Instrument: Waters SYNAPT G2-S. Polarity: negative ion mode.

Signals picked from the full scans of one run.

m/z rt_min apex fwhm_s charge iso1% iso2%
431.192 3.16 2.2e3 7 - - -
307.140 3.16 1.8e3 5 1 23 16
262.112 3.16 1.7e3 5 - - -
287.150 3.16 1.2e3 10 - - -
429.176 3.16 8.6e2 6 - - -
411.129 3.16 4.3e2 5 - - -
315.180 3.16 4.0e2 15 - - -
209.082 3.16 3.2e2 9 - - -
248.093 3.18 3.2e3 5 - - -
358.151 3.18 2.5e3 4 - - -
236.093 3.18 1.5e3 3 - - -
243.123 3.18 8.6e2 9 - - -
157.087 3.18 6.8e2 4 - - -
547.147 3.18 6.3e2 4 - - -
199.133 3.18 5.8e2 4 - - -
238.108 3.18 5.5e2 7 - - -
342.099 3.18 5.3e2 12 - - -
215.129 3.18 4.7e2 7 - - -
306.142 3.18 4.7e2 6 - - -
317.161 3.18 4.7e2 4 - - -
371.080 3.18 4.3e2 4 - - -
343.140 3.18 3.4e2 16 - - -
445.210 3.18 2.6e2 29 - - -
681.208 3.18 2.5e2 8 - - -
357.152 3.18 2.3e2 10 - - -
439.161 3.20 2.5e3 4 - - -
276.091 3.20 1.5e3 4 - - -
171.103 3.20 1.2e3 4 - - -
273.171 3.20 1.2e3 9 - - -
418.209 3.20 8.9e2 11 1 36 -
128.035 3.20 8.7e2 4 - - -
256.119 3.20 7.8e2 4 - - -
226.109 3.20 7.4e2 6 - - -
383.133 3.20 7.2e2 6 - - -
162.023 3.20 7.0e2 9 - - -
389.145 3.20 6.4e2 7 - - -
405.211 3.20 5.2e2 10 - - -
147.045 3.20 4.1e2 6 - - -
382.192 3.20 3.7e2 4 - - -
285.135 3.20 2.7e2 29 - - -
459.093 3.20 2.7e2 6 - - -
377.177 3.20 2.1e2 10 - - -
195.114 3.22 3.5e3 3 - - -
217.144 3.22 2.5e3 4 - - -
403.161 3.22 2.2e3 6 1 26 -
417.213 3.22 1.1e3 5 - - -
142.066 3.22 9.6e2 4 - - -
239.103 3.22 9.3e2 4 - - -
272.054 3.22 8.0e2 4 - - -
375.167 3.22 6.2e2 17 - - -
489.185 3.22 5.1e2 6 - - -
348.173 3.22 4.7e2 4 - - -
425.142 3.22 4.1e2 7 - - -
372.149 3.22 3.0e2 15 - - -
288.091 3.22 2.5e2 7 - - -
240.124 3.23 4.3e3 4 1 11 -
385.150 3.23 1.6e3 4 - - -
229.108 3.23 5.6e2 6 - - -
375.163 3.23 5.1e2 11 - - -
638.146 3.23 4.7e2 17 - - -
333.192 3.23 4.5e2 6 - - -
508.219 3.23 4.3e2 6 - - -
302.053 3.23 3.3e2 6 - - -
361.223 3.23 3.1e2 14 - - -
284.152 3.23 2.9e2 5 - - -
431.095 3.23 2.2e2 8 - - -
472.165 3.23 2.1e2 6 - - -
271.155 3.25 2.7e3 5 - - -
193.035 3.25 1.1e3 6 - - -
245.093 3.25 9.6e2 4 - - -
463.089 3.25 9.4e2 4 - - -
451.158 3.25 7.4e2 4 - - -
333.155 3.25 7.0e2 4 - - -
308.153 3.25 6.6e2 11 - - -
262.010 3.25 3.4e2 13 - - -
185.118 3.25 3.3e2 14 - - -
489.137 3.25 3.1e2 15 - - -
435.224 3.27 1.9e3 4 - - -
475.086 3.27 1.0e3 4 - - -
389.182 3.27 7.3e2 8 - - -
186.113 3.27 5.7e2 7 - - -
301.165 3.27 5.7e2 9 - - -
357.081 3.27 4.6e2 4 - - -
371.095 3.27 4.6e2 6 - - -
174.956 3.27 4.2e2 14 - - -
335.172 3.27 3.4e2 13 - - -
509.223 3.27 3.0e2 5 - - -
299.150 3.27 2.5e2 20 - - -
267.030 3.28 2.5e3 5 1 18 -
258.134 3.28 1.9e3 6 - - -
637.142 3.28 1.3e3 17 - - -
280.119 3.28 4.2e2 6 - - -
402.998 3.28 3.3e2 9 - - -
831.277 3.28 2.7e2 7 - - -
282.098 3.28 2.7e2 21 - - -
427.161 3.28 2.5e2 14 - - -
359.135 3.30 4.3e3 5 - - -
467.061 3.30 3.7e3 6 1 21 -
407.192 3.30 8.4e2 8 - - -
508.224 3.30 3.5e2 7 - - -
194.082 3.30 3.2e2 8 - - -
360.150 3.30 2.8e2 9 - - -
223.108 3.33 1.7e3 5 - - -
381.013 3.33 1.3e3 33 - - -
346.097 3.33 8.3e2 12 - - -
245.140 3.33 8.1e2 5 - - -
425.183 3.33 6.2e2 4 - - -
287.186 3.33 4.8e2 8 - - -
227.038 3.33 4.5e2 17 - - -
379.175 3.33 2.9e2 19 - - -
364.169 3.33 2.4e2 7 - - -
248.093 3.35 2.4e3 5 1 15 -
224.092 3.35 1.9e3 4 - - -
301.144 3.35 9.1e2 7 - - -
183.102 3.35 3.4e2 5 - - -
461.110 3.36 2.9e3 4 1 29 -
261.008 3.36 1.9e3 24 - - -
115.003 3.36 1.2e3 4 - - -
131.050 3.36 1.0e3 4 - - -
505.173 3.36 6.0e2 4 - - -
381.063 3.36 5.8e2 4 - - -
301.057 3.36 3.2e2 19 - - -
598.125 3.36 2.3e2 6 - - -
614.260 3.38 4.0e3 4 - - -
242.997 3.38 1.9e3 13 1 15 -
331.140 3.38 1.5e3 5 - - -
645.218 3.38 1.4e3 4 - - -
197.082 3.38 1.3e3 4 - - -
306.996 3.38 9.9e2 16 - - -
306.008 3.38 9.5e2 5 - - -
373.151 3.38 7.1e2 4 - - -
441.179 3.38 6.9e2 11 - - -
255.125 3.38 3.3e2 12 - - -
771.383 3.40 3.2e3 3 - - -
435.223 3.40 1.9e3 6 1 22 -
459.094 3.40 1.4e3 4 - - -
274.070 3.40 1.4e3 5 - - -
137.097 3.40 1.1e3 3 - - -
441.176 3.40 9.2e2 5 - - -
285.040 3.40 6.9e2 9 - - -
388.180 3.40 6.7e2 7 - - -
449.204 3.40 6.6e2 10 - - -
336.040 3.40 5.1e2 6 - - -
353.033 3.40 5.0e2 12 - - -
616.267 3.40 4.4e2 7 - - -
153.092 3.40 4.2e2 4 - - -
179.035 3.40 2.9e2 45 - - -
527.051 3.40 2.8e2 37 - - -
405.214 3.42 4.0e3 5 1 19 -
461.073 3.42 4.0e3 6 1 24 -
347.172 3.42 4.0e3 6 1 22 -
773.396 3.42 2.5e3 4 - - -
185.081 3.42 2.1e3 4 - - -
321.155 3.42 1.7e3 4 - - -
219.069 3.42 1.6e3 6 - - -
453.175 3.42 9.6e2 7 - - -
483.057 3.42 8.0e2 5 - - -
317.196 3.42 5.2e2 11 - - -
463.164 3.42 4.6e2 7 - - -
473.203 3.42 2.8e2 10 - - -
378.084 3.42 2.6e2 8 - - -
247.155 3.43 3.6e3 4 - - -
186.114 3.43 2.0e3 4 - - -
282.135 3.43 8.7e2 7 - - -
236.092 3.43 4.9e2 5 - - -
269.139 3.43 4.5e2 28 - - -
518.162 3.43 3.2e2 12 - - -
277.004 3.43 2.9e2 13 - - -
241.144 3.43 2.7e2 6 - - -
382.017 3.43 2.3e2 20 - - -
815.401 3.43 2.2e2 7 - - -
280.974 3.43 2.1e2 24 - - -
187.097 3.43 2.1e2 11 - - -
244.082 3.45 1.1e3 4 - - -
607.133 3.45 9.8e2 24 - - -
200.093 3.45 8.9e2 4 - - -
371.097 3.45 7.7e2 4 - - -
283.155 3.45 6.2e2 6 - - -
215.129 3.45 5.6e2 4 - - -
483.051 3.45 4.9e2 15 - - -
447.025 3.45 3.5e2 19 - - -
485.181 3.45 3.2e2 6 - - -
265.145 3.47 1.9e3 6 - - -
320.117 3.47 1.7e3 10 - - -
407.099 3.47 1.6e3 3 - - -
283.129 3.47 1.4e3 6 - - -
533.168 3.47 1.3e3 7 - - -
489.105 3.47 1.3e3 5 - - -
319.140 3.47 1.3e3 5 - - -
647.233 3.47 1.2e3 5 1 47 -
377.145 3.47 1.2e3 7 - - -
377.197 3.47 1.1e3 20 - - -
313.072 3.47 1.0e3 7 - - -
202.053 3.47 4.3e2 8 - - -
402.995 3.47 3.5e2 21 - - -
390.178 3.47 3.5e2 7 - - -
405.176 3.47 3.1e2 8 - - -
277.000 3.47 3.0e2 11 - - -
547.148 3.47 3.0e2 7 - - -
261.079 3.47 2.9e2 7 - - -
